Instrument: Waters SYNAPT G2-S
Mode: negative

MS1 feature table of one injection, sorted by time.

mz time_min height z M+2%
218.868 13.78 5.3e2 - -
359.871 13.78 5.3e2 - -
463.768 13.78 4.9e2 - -
342.824 13.78 4.5e2 - -
290.886 13.78 4.4e2 - -
537.772 13.78 4.1e2 - -
618.785 13.78 4.0e2 - -
605.751 13.78 3.8e2 - -
550.799 13.78 3.7e2 - -
190.873 13.78 3.5e2 - -
346.842 13.78 3.4e2 - -
673.741 13.78 3.1e2 - -
309.855 13.78 3.1e2 - -
422.824 13.78 3.1e2 - -
375.842 13.78 3.0e2 - -
329.836 13.78 2.9e2 - -
486.832 13.78 2.7e2 - -
486.787 13.78 2.6e2 - -
496.782 13.78 2.6e2 - -
312.838 13.78 2.4e2 - -
339.826 13.78 2.3e2 - -
644.742 13.78 2.2e2 - -
469.821 13.78 2.0e2 - -
505.804 13.78 1.9e2 - -
221.877 13.78 1.9e2 - -
414.788 13.78 1.8e2 - -
492.804 13.84 1.0e3 1 -
278.853 13.84 9.2e2 - -
350.857 13.84 8.7e2 - -
294.830 13.84 8.5e2 - -
556.814 13.84 6.4e2 - -
459.831 13.84 5.5e2 - -
225.896 13.84 5.1e2 - -
428.793 13.84 5.1e2 - -
495.739 13.84 4.4e2 - -
776.636 13.84 4.2e2 - -
260.862 13.84 4.2e2 - -
624.800 13.84 3.6e2 - -
501.858 13.84 3.4e2 - -
244.880 13.84 3.1e2 - -
595.701 13.84 2.8e2 - -
303.913 13.84 2.7e2 - -
591.723 13.84 2.6e2 - -
413.832 13.84 2.3e2 - -
659.709 13.84 1.6e2 - -
392.779 13.91 6.6e2 - -
307.889 13.91 4.3e2 - -
308.862 13.91 3.6e2 - -
560.791 13.91 3.3e2 - -
378.778 13.91 3.2e2 - -
506.769 13.91 2.8e2 - -
456.790 13.91 2.7e2 - -
340.837 13.91 2.6e2 - -
631.713 13.91 2.4e2 - -
495.844 13.91 1.8e2 - -
161.925 13.97 6.8e2 - -
353.855 13.97 6.4e2 - -
206.972 13.97 6.4e2 - -
236.929 13.97 5.4e2 - -
595.695 13.97 3.8e2 - -
245.895 13.97 3.7e2 - -
346.839 13.97 2.8e2 - -
357.869 13.97 2.5e2 - -
692.787 13.97 2.1e2 - -
401.832 13.97 1.9e2 - -
452.808 13.97 1.7e2 - -
331.842 13.97 1.6e2 - -
272.880 14.05 2.8e2 - -
478.771 14.05 2.7e2 - -
595.805 14.05 2.1e2 - -
514.785 14.05 2.0e2 - -
341.863 14.05 1.7e2 - -
309.869 14.05 1.6e2 - -
411.792 14.05 1.6e2 - -
611.775 14.05 1.5e2 - -
290.883 14.11 3.8e2 - -
582.773 14.11 3.5e2 - -
388.802 14.11 3.2e2 - -
193.915 14.11 2.2e2 - -
397.002 14.19 2.6e2 - -
248.906 14.19 2.4e2 - -
377.860 14.19 2.3e2 - -
187.941 14.19 2.0e2 - -
165.902 14.19 1.6e2 - -
477.834 14.19 1.6e2 - -
582.880 14.19 1.4e2 - -
633.790 14.19 1.4e2 - -
549.805 14.19 1.3e2 - -
241.905 14.24 5.0e2 - -
575.758 14.24 2.5e2 - -
611.810 14.24 2.3e2 - -
456.785 14.24 1.4e2 - -
245.876 14.30 1.9e2 - -
452.814 14.30 1.8e2 - -
197.892 14.30 1.6e2 - -
241.884 14.38 6.2e2 - -
439.888 14.38 5.9e2 - -
272.883 14.38 3.0e2 - -
475.836 14.51 8.5e2 - -
322.913 14.51 4.2e2 - -
392.783 14.51 1.9e2 - -
430.771 14.57 1.2e2 - -
